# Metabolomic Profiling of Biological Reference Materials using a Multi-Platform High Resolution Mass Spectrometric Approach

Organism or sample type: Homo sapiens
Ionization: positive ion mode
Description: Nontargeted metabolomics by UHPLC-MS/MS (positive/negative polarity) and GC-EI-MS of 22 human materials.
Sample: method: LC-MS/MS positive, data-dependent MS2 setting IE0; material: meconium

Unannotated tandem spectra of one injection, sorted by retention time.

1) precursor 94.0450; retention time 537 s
71.0291	100%
80.0342	58%
77.0055	11%
53.0389	10%
92.0522	10%
94.0411	6%
77.0214	3%
61.9373	3%

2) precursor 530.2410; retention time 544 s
512.2314	100%
530.2360	67%
494.2151	65%
126.0217	58%
122.0268	54%
132.0113	44%
476.1992	43%
333.2217	42%
351.2284	37%
93.0698	37%
135.0805	36%
109.0648	34%
355.1910	31%
105.0700	30%
373.2011	28%
337.1796	27%
81.0335	27%
88.0394	26%
147.0806	26%
121.0650	25%
145.1010	25%
119.0855	23%
131.0853	23%
167.0703	23%
123.0802	22%
199.0540	22%
97.0647	22%
107.0491	21%
143.0855	20%
161.0960	20%
95.0491	20%
81.0700	20%
79.0542	19%
129.0699	19%
191.1074	19%
232.0632	19%

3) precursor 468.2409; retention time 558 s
311.2002	100%
122.0269	46%
293.1892	41%
451.2138	32%
450.2272	28%
432.2195	11%
267.1743	11%
275.1799	11%
325.1622	9%
251.1794	9%
85.0647	8%
121.0646	8%
329.2105	8%
269.1898	7%
119.0853	7%
88.0390	7%
347.2213	7%
211.1478	6%
343.1727	6%
157.1003	6%
235.1486	6%
209.1319	6%
149.0966	5%
193.1018	5%
81.0696	5%
249.1638	5%
92.0812	5%
138.0220	5%
253.1593	5%
189.1269	5%
121.1009	5%
95.0855	5%
86.0963	5%
171.8924	5%
131.0850	5%
147.1154	5%

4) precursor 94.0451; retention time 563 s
71.0292	100%
80.0343	43%
53.0389	14%
92.0578	7%
77.0053	5%
92.0527	5%
62.0240	4%
69.0273	3%
60.0218	2%

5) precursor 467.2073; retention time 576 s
387.2525	100%
339.2315	42%
369.2421	34%
351.2314	21%
357.2419	20%
333.2209	7%
346.2377	4%
195.1166	3%
449.1984	3%
51.9131	3%
321.2216	2%
251.1795	2%

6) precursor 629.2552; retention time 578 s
629.2555	100%
504.2410	86%
611.2451	20%
486.2307	7%
69.9169	6%
56.0264	5%
468.2202	2%

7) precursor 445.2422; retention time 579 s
109.0647	100%
107.0854	72%
159.1171	62%
121.0646	58%
95.0854	58%
111.0805	57%
93.0699	56%
147.0802	55%
329.2120	54%
107.0490	54%
84.0809	54%
81.0700	52%
123.0804	52%
133.1013	52%
131.0857	52%
119.0860	52%
365.2320	51%
311.2003	50%
145.1009	48%
105.0697	47%
427.2445	45%
97.0647	43%
149.0958	42%
269.1914	42%
135.0805	41%
187.1483	40%
187.1117	39%
109.1015	38%
81.0334	37%
85.0649	37%
181.1223	36%
233.1171	36%
95.0493	36%
142.9389	35%
409.2766	35%
293.1899	35%

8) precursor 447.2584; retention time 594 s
411.2864	100%
109.0648	95%
193.0862	94%
429.3034	86%
357.2055	78%
95.0855	73%
145.1013	61%
81.0700	57%
149.0960	57%
107.0855	54%
133.1012	53%
71.0493	52%
147.0806	52%
375.2155	52%
119.0856	50%
123.0802	48%
93.0700	47%
105.0699	47%
111.0806	46%
393.2780	44%
131.0854	43%
153.0909	40%
137.0598	40%
201.1278	40%
205.1222	40%
399.2888	39%
135.0804	39%
97.0650	39%
207.1013	37%
81.0337	37%
447.2592	37%
133.0652	36%
159.1165	36%
189.0907	36%
107.0492	35%
339.1961	35%

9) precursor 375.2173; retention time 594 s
375.2202	100%
357.2068	90%
339.1956	54%
109.0649	45%
311.2001	32%
107.0856	27%
81.0699	27%
71.0492	25%
149.0960	24%
145.1011	23%
135.0805	23%
121.0647	23%
93.0698	23%
286.1347	22%
253.1584	22%
105.0697	21%
137.0595	20%
119.0856	20%
133.1011	20%
187.1118	20%
161.0963	20%
205.1221	19%
311.1027	19%
159.0807	19%
189.1274	19%
131.0857	19%
147.0807	19%
163.1115	18%
117.0698	17%
109.1012	17%
171.1170	17%
329.2117	17%
157.1007	16%
137.0965	16%
143.0858	16%
79.0542	16%

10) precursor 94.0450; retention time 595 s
71.0291	100%
80.0343	55%
53.0389	10%
92.0525	8%
77.0055	7%
62.0239	4%
94.0412	3%
92.0810	3%
89.0397	3%
58.9981	2%

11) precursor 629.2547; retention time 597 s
629.2556	100%
504.2410	50%
611.2452	19%
486.2307	9%
69.9168	6%
567.2556	5%
56.0263	3%
460.2511	2%
468.2205	2%
210.0580	2%
442.2407	2%
126.0214	2%
585.2639	1%
450.2096	1%
164.0525	1%
67.9156	1%
593.2357	1%

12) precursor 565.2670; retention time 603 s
565.2682	100%
467.3015	81%
485.3123	31%
352.2379	28%
450.2054	12%
370.2488	9%
51.9225	3%
422.2801	3%
116.0705	2%

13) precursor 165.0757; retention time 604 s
69.0336	100%
85.0285	39%
83.0491	38%
119.0855	32%
141.9781	31%
129.0546	28%
111.0441	27%
105.0700	20%
137.0962	20%
103.0390	18%
147.0804	17%
61.0286	14%
57.0338	13%
91.0541	12%
55.0546	12%
147.0656	10%
71.0493	9%
95.0493	9%
87.0441	8%
147.1169	8%
99.0438	8%
123.0805	7%
116.9660	7%
92.0796	7%
95.0858	7%
55.0182	6%
73.0283	6%
121.1011	6%
93.0699	6%
137.0598	5%
81.0335	5%
109.1012	5%
109.0646	5%
107.0856	5%
79.0541	4%
123.0441	4%

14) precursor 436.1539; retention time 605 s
315.1335	100%
297.1232	46%
88.0393	21%
138.0220	18%
279.2109	13%
297.2206	9%
255.1116	7%
299.2371	6%
253.1950	5%
122.0271	5%
186.0578	3%
418.2413	3%
130.0500	3%
105.0696	3%
211.1474	3%
329.1928	3%
157.1013	3%
81.0699	3%
107.0855	3%
287.1378	2%
331.2097	2%
347.1998	2%
241.1218	2%
223.1471	2%
161.1314	2%
95.0855	2%
119.0857	2%
419.2257	2%
227.1175	2%
159.1162	2%
213.1625	2%

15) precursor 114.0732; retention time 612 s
91.0573	100%
72.9371	26%
73.0468	23%
90.9477	17%
72.0808	7%
108.9582	5%
86.0712	5%
79.0209	2%
93.0366	2%

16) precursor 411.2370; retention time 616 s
411.2351	100%
393.2776	30%
254.1971	24%
313.2159	18%
119.0856	18%
93.0699	16%
253.1945	15%
133.1007	14%
159.1168	13%
81.0698	13%
109.1012	13%
105.0696	13%
107.0853	13%
295.2043	13%
147.1162	13%
393.2339	12%
147.0804	12%
95.0855	12%
375.2204	12%
271.2064	12%
209.1322	12%
157.1013	12%
171.1172	12%
185.1325	11%
137.0598	11%
109.0647	11%
135.0807	11%
173.1320	10%
127.0754	10%
175.1119	10%
149.0964	10%
121.1010	10%
143.0860	9%
145.1011	9%
131.0853	9%
336.2400	9%

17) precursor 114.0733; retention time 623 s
91.0573	100%
73.0468	26%
72.9371	22%
90.9476	14%
72.0808	6%
86.0712	5%
108.9584	4%
93.0367	2%

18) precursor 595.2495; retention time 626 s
595.2513	100%
470.2359	28%
126.0220	8%
210.0585	7%
577.2407	6%
452.2254	5%
469.2510	4%
222.0580	3%
243.1745	2%
424.2297	2%
164.0528	2%
531.2320	2%
248.0736	2%
406.2206	2%
474.2275	2%
549.2429	2%
201.1649	2%
172.0429	2%
336.2392	2%
261.1847	2%
274.0897	1%
479.2653	1%
225.1635	1%
380.2036	1%
461.2539	1%
208.0640	1%
505.2203	1%
368.1899	1%
354.2518	1%
434.2161	1%
219.1748	1%
433.2206	1%
412.1956	1%
138.0377	1%

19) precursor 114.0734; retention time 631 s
91.0574	100%
73.0469	24%
72.9372	22%
90.9477	15%
72.0808	6%
86.0713	5%
108.9584	4%
71.0292	3%
93.0366	2%

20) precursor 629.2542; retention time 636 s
629.2556	100%
504.2412	33%
238.0530	23%
611.2460	12%
315.1474	7%
69.9171	5%
468.2193	4%
486.2314	4%
593.2320	4%
222.0582	3%
404.2042	3%
422.2146	3%
575.2227	3%
450.2106	3%
225.1644	3%
243.1746	2%
208.0633	2%
126.0219	2%
56.0264	2%
440.2244	2%
246.0604	2%
228.0496	1%
226.0530	1%
92.0793	1%
567.2571	1%
270.0899	1%
192.0475	1%
176.0473	1%
518.5701	1%
67.9157	1%
180.0481	1%
147.1154	1%

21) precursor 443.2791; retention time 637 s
443.2836	100%
407.2573	59%
253.1949	49%
425.2683	48%
389.2465	34%
81.0698	26%
157.1011	22%
281.1898	20%
251.1791	17%
143.0704	17%
145.1016	16%
209.1161	16%
327.1947	16%
159.1166	15%
93.0698	14%
147.1170	14%
425.1660	13%
107.0856	12%
207.1020	12%
101.0597	12%
183.1174	12%
185.1323	12%
171.1162	12%
133.1010	11%
279.2111	11%
211.1481	11%
263.1828	10%
197.1328	10%
255.2106	10%
161.1325	10%
95.0854	10%
105.0702	9%
121.1015	9%
119.0859	9%
283.2061	9%
345.2081	9%

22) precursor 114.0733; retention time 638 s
91.0574	100%
73.0469	22%
72.9372	16%
90.9477	10%
72.0808	5%
86.0712	4%
93.0367	3%
108.9581	3%
71.0292	2%

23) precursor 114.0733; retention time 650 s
91.0574	100%
73.0468	22%
72.9372	18%
90.9477	11%
72.0808	5%
86.0712	5%
108.9582	3%
93.0367	2%

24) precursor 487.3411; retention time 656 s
121.1012	100%
469.3347	98%
137.0962	93%
179.1068	86%
123.1168	84%
109.1013	81%
107.0855	65%
155.1066	64%
163.1118	64%
127.1117	60%
125.0962	58%
451.3290	56%
139.1119	55%
433.2637	55%
129.0657	54%
147.0765	51%
133.1011	50%
93.0698	48%
151.1118	48%
149.0961	48%
145.1015	47%
147.1172	47%
71.0492	47%
143.1065	44%
135.1172	43%
81.0699	43%
95.0856	42%
123.0804	40%
291.2323	40%
173.1326	40%
119.0860	40%
287.2005	39%
199.1481	37%
165.1277	36%
305.2123	36%
159.1168	36%

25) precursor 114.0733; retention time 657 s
91.0574	100%
73.0469	23%
72.9372	17%
90.9477	11%
72.0808	6%
86.0713	4%
108.9584	3%
79.0210	2%
93.0366	2%

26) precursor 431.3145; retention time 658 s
395.2951	100%
253.1950	70%
255.2104	67%
413.3095	40%
285.1849	36%
271.2050	34%
285.2576	24%
129.0547	20%
95.0855	19%
159.1165	19%
81.0698	18%
101.0596	18%
147.1167	15%
135.1169	14%
121.1014	14%
145.1009	14%
107.0855	14%
109.1016	14%
377.2860	13%
131.0858	12%
273.2211	12%
239.1796	12%
287.2008	11%
199.1483	10%
211.1483	10%
133.1011	9%
171.1170	9%
161.1326	9%
269.1903	9%
85.0648	9%
213.1635	8%
105.0701	8%
173.1324	8%
123.1167	8%
319.2268	8%
185.1325	8%

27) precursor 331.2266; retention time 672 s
313.2160	100%
295.2061	59%
135.0804	46%
256.2174	44%
255.2103	38%
95.0857	35%
313.1791	31%
147.1168	30%
121.1013	28%
81.0700	27%
285.2205	26%
135.1168	26%
157.1013	24%
107.0855	23%
295.1690	23%
159.1169	20%
195.1018	19%
131.0853	19%
223.1477	19%
119.0858	18%
133.1011	18%
267.2100	16%
109.1011	16%
209.1326	16%
161.1326	15%
271.2058	15%
171.1168	15%
213.1635	14%
133.0652	14%
177.0905	13%
211.1477	13%
91.0544	13%
145.1012	13%
185.1320	13%
85.0649	13%
143.0857	12%

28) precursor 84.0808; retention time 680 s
56.0498	100%
84.0807	85%

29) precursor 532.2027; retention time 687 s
452.2464	100%
331.2266	55%
122.0269	50%
313.2158	43%
435.2197	34%
295.2054	24%
407.2172	10%
148.0040	8%
335.2356	7%
255.2094	7%
277.1955	6%
126.0219	6%
478.2660	6%
496.2737	6%
460.2529	5%
130.0502	5%
161.1327	4%
353.2444	4%
253.1954	4%
138.0221	4%
149.1331	3%
185.1328	3%
173.1326	3%
95.0857	3%
121.1014	3%
434.2367	3%
131.0857	3%
159.1167	3%
189.1281	2%
145.1011	2%
351.2297	2%
119.0860	2%

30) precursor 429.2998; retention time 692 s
411.2899	100%
393.2790	90%
269.1895	82%
253.1944	38%
271.2048	32%
81.0699	26%
147.1170	24%
159.1169	24%
285.2205	24%
135.1171	23%
95.0857	22%
121.1010	22%
375.2663	21%
107.0855	20%
109.1014	20%
173.0959	20%
133.1011	19%
145.1008	18%
267.2101	18%
173.1322	17%
251.1792	16%
101.0597	16%
255.2101	16%
129.0548	16%
313.2161	16%
161.1322	16%
331.2272	16%
255.1741	14%
171.1165	13%
215.1791	13%
131.0858	13%
157.1009	13%
147.0808	12%
197.1329	12%
267.1740	12%
211.1481	12%
